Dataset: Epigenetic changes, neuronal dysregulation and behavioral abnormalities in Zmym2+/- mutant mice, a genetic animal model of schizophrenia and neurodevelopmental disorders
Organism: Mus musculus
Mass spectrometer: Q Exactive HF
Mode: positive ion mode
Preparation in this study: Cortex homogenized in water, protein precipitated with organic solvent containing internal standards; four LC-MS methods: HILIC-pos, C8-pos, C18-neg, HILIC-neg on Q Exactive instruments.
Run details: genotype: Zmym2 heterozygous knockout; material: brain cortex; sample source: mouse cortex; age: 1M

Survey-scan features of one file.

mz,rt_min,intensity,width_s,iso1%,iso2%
124.087,8.30,3.7e6,3,-,-
247.167,8.32,3.9e7,2,-,-
124.087,8.32,5.2e6,1,-,-
74.097,8.33,3.8e6,2,-,-
124.087,8.33,8.1e6,1,-,-
217.130,8.33,3.5e6,3,-,-
214.090,8.36,1.0e7,29,12,1
268.052,8.38,3.3e6,4,9,5
74.097,8.39,3.6e6,3,-,-
124.087,8.40,1.9e7,1,7,-
132.077,8.40,7.2e6,1,-,-
170.033,8.42,2.0e7,2,-,-
247.167,8.43,2.0e8,8,13,-
124.087,8.43,2.1e7,4,-,-
248.164,8.43,4.5e6,7,14,-
154.059,8.44,5.0e6,2,-,-
104.107,8.45,1.4e8,1,10,-
137.071,8.45,3.3e6,3,-,-
104.107,8.45,2.0e8,1,7,-
170.033,8.45,3.1e7,2,4,7
90.055,8.45,6.1e6,2,-,-
90.055,8.45,5.4e6,1,-,-
285.128,8.45,3.3e6,5,10,-
104.107,8.46,3.7e8,1,4,-
132.077,8.47,7.9e8,1,5,-
104.107,8.47,5.8e8,1,8,-
132.077,8.48,8.5e8,3,5,-
263.146,8.48,7.0e7,5,8,1
525.286,8.48,3.8e6,3,15,-
104.107,8.48,9.6e8,1,5,-
133.074,8.48,9.6e6,5,5,-
132.077,8.50,7.1e8,2,4,-
104.107,8.51,1.2e9,2,5,-
105.110,8.51,6.5e7,2,5,-
207.207,8.51,3.1e6,3,-,-
114.067,8.53,4.7e6,8,-,-
104.107,8.54,1.1e9,3,0,-
132.077,8.54,3.9e8,2,-,-
104.109,8.57,4.2e6,3,-,-
104.105,8.58,3.8e6,1,-,-
160.133,8.58,3.6e7,2,-,-
132.077,8.59,3.0e8,3,3,-
105.111,8.59,1.3e7,4,-,-
160.133,8.59,3.5e7,2,10,1
216.063,8.61,5.0e6,5,6,2
124.087,8.61,3.7e6,4,-,-
104.107,8.62,1.1e8,3,-,-
132.077,8.62,1.3e8,1,5,-
132.077,8.63,1.5e8,3,4,-
247.167,8.63,2.1e7,4,-,-
133.080,8.64,6.0e6,3,-,-
132.077,8.67,8.4e7,2,-,-
104.107,8.67,4.3e7,4,5,-
132.077,8.72,5.0e7,2,-,-
104.107,8.73,2.4e7,2,-,-
170.033,8.75,8.0e6,4,-,-
104.107,8.76,2.2e7,1,-,-
129.066,8.77,7.7e6,2,-,-
132.077,8.78,4.0e7,2,0,-
151.035,8.78,1.3e7,2,-,-
104.107,8.78,2.2e7,3,-,-
129.066,8.79,1.4e7,2,5,-
151.035,8.80,1.7e7,1,-,-
151.035,8.81,1.7e7,1,-,-
132.077,8.81,3.8e7,2,-,-
110.009,8.82,6.5e6,3,-,-
110.009,8.84,6.8e6,4,13,14
151.035,8.84,1.8e7,3,13,14
129.066,8.87,3.3e6,2,-,-
132.077,8.87,2.9e7,2,4,-
204.123,8.88,1.7e8,4,10,1
104.107,8.88,2.0e7,4,-,-
132.077,8.91,2.8e7,3,-,-
262.165,8.92,3.6e6,4,13,-
104.107,8.93,1.8e7,2,0,-
146.118,8.93,6.9e6,1,6,-
132.077,8.94,2.9e7,2,-,-
170.033,8.94,3.4e6,6,-,-
104.107,8.94,1.7e7,1,-,-
132.077,8.96,2.7e7,2,0,-
104.107,8.96,1.6e7,2,-,-
147.121,8.97,4.3e6,1,-,-
162.113,8.98,1.7e8,1,6,-
104.107,8.98,1.7e7,6,-,-
247.167,8.98,6.7e6,13,-,-
146.118,8.99,8.4e7,3,8,-
163.116,9.00,3.3e7,2,3,-
162.113,9.03,5.2e8,5,8,1
125.987,9.05,3.5e6,2,-,-
138.055,9.05,1.7e7,2,-,-
118.087,9.05,7.1e6,3,-,-
132.077,9.07,1.5e7,4,-,-
118.087,9.07,8.3e6,1,-,-
104.107,9.08,1.3e7,4,-,-
118.087,9.08,9.0e6,1,-,-
138.055,9.09,2.3e7,1,-,-
125.987,9.09,4.6e6,3,-,-
138.055,9.10,1.8e7,1,-,-
132.077,9.11,1.5e7,3,-,-
118.087,9.11,1.5e7,1,5,-
